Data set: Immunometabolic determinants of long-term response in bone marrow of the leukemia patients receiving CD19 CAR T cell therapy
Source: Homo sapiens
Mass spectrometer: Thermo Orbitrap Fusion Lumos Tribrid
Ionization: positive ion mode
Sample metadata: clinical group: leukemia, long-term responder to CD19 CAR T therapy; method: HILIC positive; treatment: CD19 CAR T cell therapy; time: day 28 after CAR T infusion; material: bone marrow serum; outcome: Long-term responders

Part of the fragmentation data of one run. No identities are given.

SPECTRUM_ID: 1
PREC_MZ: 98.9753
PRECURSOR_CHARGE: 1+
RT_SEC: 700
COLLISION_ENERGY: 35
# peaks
43.0177 = 1.00
81.0446 = 0.34
42.0337 = 0.29
//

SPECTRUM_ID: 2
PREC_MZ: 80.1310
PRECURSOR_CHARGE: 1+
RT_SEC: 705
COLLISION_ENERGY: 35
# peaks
62.0884 = 1.00
44.0462 = 0.35
60.0744 = 0.20
61.0917 = 0.14
42.0417 = 0.09
48.0744 = 0.08
//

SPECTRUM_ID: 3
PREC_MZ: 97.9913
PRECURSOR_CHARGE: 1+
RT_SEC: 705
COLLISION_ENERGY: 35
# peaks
56.0493 = 1.00
70.0650 = 0.81
42.0337 = 0.73
56.9645 = 0.55
43.0176 = 0.50
78.9166 = 0.41
78.0444 = 0.39
//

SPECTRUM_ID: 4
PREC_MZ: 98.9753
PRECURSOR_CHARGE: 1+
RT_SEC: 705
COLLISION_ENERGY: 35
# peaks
43.0177 = 1.00
42.0337 = 0.61
71.0602 = 0.35
56.0492 = 0.29
47.9477 = 0.27
81.0443 = 0.26
//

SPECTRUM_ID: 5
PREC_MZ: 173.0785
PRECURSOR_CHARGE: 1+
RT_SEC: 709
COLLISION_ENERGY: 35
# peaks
173.0781 = 1.00
90.9030 = 0.35
67.0541 = 0.25
86.0962 = 0.23
99.0003 = 0.15
95.0601 = 0.14
40.0105 = 0.14
75.9537 = 0.12
//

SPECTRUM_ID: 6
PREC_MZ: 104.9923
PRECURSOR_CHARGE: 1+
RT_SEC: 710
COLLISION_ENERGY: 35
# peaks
95.0488 = 1.00
60.0806 = 0.79
77.0384 = 0.62
45.0334 = 0.59
44.0493 = 0.58
58.0649 = 0.55
79.0541 = 0.34
51.0191 = 0.31
51.0227 = 0.31
52.9561 = 0.28
//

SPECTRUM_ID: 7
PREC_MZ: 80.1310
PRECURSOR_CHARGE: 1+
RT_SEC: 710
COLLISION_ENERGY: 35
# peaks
62.0884 = 1.00
44.0462 = 0.34
60.0742 = 0.22
46.9696 = 0.08
40.9344 = 0.07
//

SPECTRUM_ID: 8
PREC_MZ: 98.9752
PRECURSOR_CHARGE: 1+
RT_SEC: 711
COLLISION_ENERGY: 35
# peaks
43.0177 = 1.00
81.0444 = 0.46
55.0542 = 0.34
44.0494 = 0.31
71.0601 = 0.31
61.9675 = 0.30
42.0336 = 0.27
54.9927 = 0.26
54.0337 = 0.26
//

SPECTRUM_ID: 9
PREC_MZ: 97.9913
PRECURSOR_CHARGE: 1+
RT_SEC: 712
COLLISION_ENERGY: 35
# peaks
56.0493 = 1.00
42.0337 = 0.91
70.0649 = 0.72
43.0178 = 0.59
56.9645 = 0.50
43.9215 = 0.44
53.0385 = 0.41
//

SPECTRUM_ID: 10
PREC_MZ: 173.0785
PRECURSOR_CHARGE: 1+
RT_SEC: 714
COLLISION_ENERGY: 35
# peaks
173.0779 = 1.00
90.9030 = 0.23
86.0962 = 0.14
60.9908 = 0.13
67.0540 = 0.12
52.8934 = 0.11
169.1193 = 0.10
//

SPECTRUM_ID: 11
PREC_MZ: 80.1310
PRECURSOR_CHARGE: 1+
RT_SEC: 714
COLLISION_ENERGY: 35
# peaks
62.0884 = 1.00
44.0462 = 0.30
60.0743 = 0.24
42.0416 = 0.18
//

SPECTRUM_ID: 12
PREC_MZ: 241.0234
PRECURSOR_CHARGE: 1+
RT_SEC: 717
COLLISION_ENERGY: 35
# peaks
98.9750 = 1.00
116.9855 = 0.29
56.9645 = 0.07
140.0014 = 0.07
134.9959 = 0.06
177.0065 = 0.03
74.0233 = 0.03
73.0282 = 0.03
75.0257 = 0.03
62.9815 = 0.03
158.9962 = 0.02
107.0378 = 0.02
120.0110 = 0.02
//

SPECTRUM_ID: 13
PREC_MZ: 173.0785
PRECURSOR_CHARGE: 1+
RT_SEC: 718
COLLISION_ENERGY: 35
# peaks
173.0781 = 1.00
86.0962 = 0.34
91.0541 = 0.20
43.0177 = 0.16
61.0757 = 0.15
//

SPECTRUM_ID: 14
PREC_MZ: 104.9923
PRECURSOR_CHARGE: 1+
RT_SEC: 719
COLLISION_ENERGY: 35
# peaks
58.0649 = 1.00
95.0490 = 0.88
60.0805 = 0.77
77.0384 = 0.48
44.0493 = 0.45
60.9143 = 0.37
48.0511 = 0.37
103.0913 = 0.37
//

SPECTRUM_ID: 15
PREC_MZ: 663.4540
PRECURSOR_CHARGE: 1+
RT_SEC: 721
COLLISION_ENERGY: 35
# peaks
495.2653 = 1.00
383.1403 = 0.82
439.2029 = 0.79
327.0779 = 0.69
551.3281 = 0.33
607.3905 = 0.32
663.4528 = 0.24
251.0464 = 0.06
307.1097 = 0.03
147.1168 = 0.03
495.3075 = 0.03
495.2219 = 0.02
//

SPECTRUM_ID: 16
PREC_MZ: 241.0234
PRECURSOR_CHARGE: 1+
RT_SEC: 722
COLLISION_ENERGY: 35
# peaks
98.9750 = 1.00
116.9855 = 0.33
140.0014 = 0.09
56.9645 = 0.07
120.0109 = 0.04
45.0333 = 0.03
74.0235 = 0.03
177.0062 = 0.03
75.0259 = 0.03
73.0283 = 0.03
158.9957 = 0.03
74.0055 = 0.03
64.9772 = 0.02
134.9955 = 0.02
135.0000 = 0.02
89.0594 = 0.02
158.0120 = 0.02
62.9816 = 0.02
//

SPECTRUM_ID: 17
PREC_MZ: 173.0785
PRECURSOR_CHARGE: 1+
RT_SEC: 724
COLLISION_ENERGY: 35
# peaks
173.0779 = 1.00
90.9027 = 0.29
86.0961 = 0.28
68.0846 = 0.19
50.9567 = 0.17
//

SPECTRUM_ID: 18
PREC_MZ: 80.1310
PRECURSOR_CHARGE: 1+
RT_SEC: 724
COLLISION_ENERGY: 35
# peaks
62.0884 = 1.00
44.0462 = 0.33
60.0744 = 0.26
//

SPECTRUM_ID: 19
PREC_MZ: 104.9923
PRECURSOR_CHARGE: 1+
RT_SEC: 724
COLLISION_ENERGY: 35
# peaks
60.0805 = 1.00
95.0488 = 0.96
77.0382 = 0.67
58.0650 = 0.66
45.0333 = 0.54
51.0228 = 0.46
79.0542 = 0.38
//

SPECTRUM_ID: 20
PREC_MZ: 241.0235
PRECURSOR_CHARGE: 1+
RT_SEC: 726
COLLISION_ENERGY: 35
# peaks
98.9750 = 1.00
116.9855 = 0.35
56.9646 = 0.07
140.0016 = 0.07
134.9995 = 0.06
120.0109 = 0.06
177.0177 = 0.03
74.0234 = 0.03
62.9815 = 0.03
74.0057 = 0.03
64.9772 = 0.03
107.0377 = 0.03
177.0069 = 0.03
75.0785 = 0.02
75.0256 = 0.02
//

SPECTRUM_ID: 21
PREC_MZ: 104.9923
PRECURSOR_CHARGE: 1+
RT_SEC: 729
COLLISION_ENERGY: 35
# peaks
95.0487 = 1.00
60.0805 = 0.79
51.0226 = 0.49
44.0493 = 0.45
45.0333 = 0.42
77.0384 = 0.34
50.9429 = 0.34
70.9725 = 0.30
//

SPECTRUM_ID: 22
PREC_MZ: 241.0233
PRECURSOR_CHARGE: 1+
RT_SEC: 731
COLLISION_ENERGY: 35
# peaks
98.9750 = 1.00
116.9855 = 0.32
140.0015 = 0.08
62.9815 = 0.08
56.9646 = 0.07
134.9997 = 0.06
120.0113 = 0.05
74.0234 = 0.04
45.0334 = 0.04
134.9949 = 0.03
75.0258 = 0.03
158.9964 = 0.03
158.0118 = 0.03
73.0283 = 0.03
198.8677 = 0.03
111.0437 = 0.03
54.9908 = 0.03
43.0699 = 0.02
123.8743 = 0.02
143.1874 = 0.02
106.9888 = 0.02
202.8572 = 0.02
50.9006 = 0.02
196.1602 = 0.02
162.0716 = 0.02
//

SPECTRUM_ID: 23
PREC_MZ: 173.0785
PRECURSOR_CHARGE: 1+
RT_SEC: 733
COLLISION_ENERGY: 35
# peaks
173.0780 = 1.00
90.9030 = 0.39
86.0962 = 0.30
67.0540 = 0.22
157.1291 = 0.19
151.0710 = 0.16
//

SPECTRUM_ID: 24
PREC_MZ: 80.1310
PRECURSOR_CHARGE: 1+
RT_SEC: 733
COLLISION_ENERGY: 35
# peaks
62.0884 = 1.00
44.0462 = 0.41
60.0743 = 0.28
42.0416 = 0.11
54.9859 = 0.09
76.0669 = 0.09
//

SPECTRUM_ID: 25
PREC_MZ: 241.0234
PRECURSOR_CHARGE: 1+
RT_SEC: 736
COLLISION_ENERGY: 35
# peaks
98.9750 = 1.00
116.9855 = 0.33
134.9994 = 0.13
140.0015 = 0.08
56.9645 = 0.07
107.0378 = 0.06
45.0334 = 0.05
74.0234 = 0.05
74.0058 = 0.05
62.9814 = 0.04
120.0110 = 0.04
91.0539 = 0.04
93.0692 = 0.03
//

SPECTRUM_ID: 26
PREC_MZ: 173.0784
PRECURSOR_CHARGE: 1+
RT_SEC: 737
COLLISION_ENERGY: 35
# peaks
173.0779 = 1.00
86.0962 = 0.36
131.0853 = 0.30
91.0540 = 0.28
107.1362 = 0.21
54.9621 = 0.17
//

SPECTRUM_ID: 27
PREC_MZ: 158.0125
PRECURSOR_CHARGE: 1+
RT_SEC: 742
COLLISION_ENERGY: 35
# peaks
58.0649 = 1.00
95.0852 = 0.47
57.0696 = 0.46
74.9012 = 0.34
55.0540 = 0.32
124.8963 = 0.30
47.9272 = 0.27
53.8983 = 0.27
//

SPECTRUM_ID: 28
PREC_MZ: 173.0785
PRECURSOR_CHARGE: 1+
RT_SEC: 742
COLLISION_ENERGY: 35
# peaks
173.0780 = 1.00
86.0961 = 0.64
90.9029 = 0.38
67.0540 = 0.36
132.9665 = 0.36
84.1135 = 0.31
118.8409 = 0.29
42.9773 = 0.27
55.9002 = 0.26
80.9074 = 0.26
91.0538 = 0.25
99.0458 = 0.25
101.0482 = 0.25
//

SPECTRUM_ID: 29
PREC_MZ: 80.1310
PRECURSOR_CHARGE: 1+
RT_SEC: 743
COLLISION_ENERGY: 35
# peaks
62.0884 = 1.00
60.0743 = 0.34
44.0462 = 0.28
42.0416 = 0.10
48.0472 = 0.10
61.0917 = 0.10
48.9587 = 0.09
56.9361 = 0.08
49.0171 = 0.08
77.8775 = 0.08
//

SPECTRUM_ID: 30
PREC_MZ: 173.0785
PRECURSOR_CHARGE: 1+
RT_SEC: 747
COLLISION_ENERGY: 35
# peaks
173.0779 = 1.00
86.0961 = 0.53
131.0853 = 0.48
91.0539 = 0.46
114.9333 = 0.33
92.0190 = 0.30
41.0005 = 0.29
//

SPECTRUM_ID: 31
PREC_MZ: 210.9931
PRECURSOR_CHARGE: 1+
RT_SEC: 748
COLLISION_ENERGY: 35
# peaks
95.0852 = 1.00
109.1004 = 0.74
105.0334 = 0.72
121.0661 = 0.72
55.0539 = 0.69
52.9345 = 0.61
87.0437 = 0.59
140.1838 = 0.59
68.9892 = 0.55
51.0025 = 0.52
//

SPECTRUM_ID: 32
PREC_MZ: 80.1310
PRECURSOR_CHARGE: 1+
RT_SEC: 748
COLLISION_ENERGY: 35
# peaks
62.0884 = 1.00
44.0462 = 0.36
60.0743 = 0.31
61.0918 = 0.13
77.9848 = 0.12
50.0491 = 0.09
//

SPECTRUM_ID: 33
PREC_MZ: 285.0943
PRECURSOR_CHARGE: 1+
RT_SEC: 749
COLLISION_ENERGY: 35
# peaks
253.0682 = 1.00
285.0943 = 0.89
268.0926 = 0.80
235.9315 = 0.67
143.8365 = 0.62
61.9813 = 0.51
150.1343 = 0.49
67.9076 = 0.49
50.9341 = 0.46
//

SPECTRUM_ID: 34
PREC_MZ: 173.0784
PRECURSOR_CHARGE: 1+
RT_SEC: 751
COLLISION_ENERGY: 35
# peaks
173.0779 = 1.00
86.0961 = 0.66
91.0541 = 0.40
90.9031 = 0.36
67.0540 = 0.32
45.0190 = 0.26
58.0713 = 0.24
//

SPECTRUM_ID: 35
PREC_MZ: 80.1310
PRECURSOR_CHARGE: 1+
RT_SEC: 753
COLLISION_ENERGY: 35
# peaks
62.0884 = 1.00
44.0462 = 0.40
60.0743 = 0.33
40.9258 = 0.11
//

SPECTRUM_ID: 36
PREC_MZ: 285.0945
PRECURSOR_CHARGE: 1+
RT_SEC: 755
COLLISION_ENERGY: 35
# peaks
285.0938 = 1.00
253.0670 = 0.49
131.9629 = 0.29
88.9379 = 0.26
109.1288 = 0.21
//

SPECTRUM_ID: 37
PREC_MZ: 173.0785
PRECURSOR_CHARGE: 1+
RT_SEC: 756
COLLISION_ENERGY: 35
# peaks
173.0779 = 1.00
86.0961 = 0.39
75.9174 = 0.32
139.0784 = 0.30
116.1251 = 0.28
//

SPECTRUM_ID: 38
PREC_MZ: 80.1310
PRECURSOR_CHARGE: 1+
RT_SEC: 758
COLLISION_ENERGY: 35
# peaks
62.0885 = 1.00
44.0462 = 0.53
60.0745 = 0.20
51.0099 = 0.12
48.0742 = 0.12
//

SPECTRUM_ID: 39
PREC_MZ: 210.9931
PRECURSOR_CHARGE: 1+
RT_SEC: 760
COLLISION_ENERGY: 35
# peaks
55.0540 = 1.00
95.0852 = 0.85
81.0697 = 0.82
61.9410 = 0.77
43.0178 = 0.73
92.9847 = 0.68
149.0344 = 0.62
//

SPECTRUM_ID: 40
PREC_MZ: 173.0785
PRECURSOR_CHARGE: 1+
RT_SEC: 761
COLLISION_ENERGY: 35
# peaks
173.0777 = 1.00
86.0960 = 0.57
91.0538 = 0.43
92.9192 = 0.42
135.1402 = 0.38
81.0694 = 0.34
//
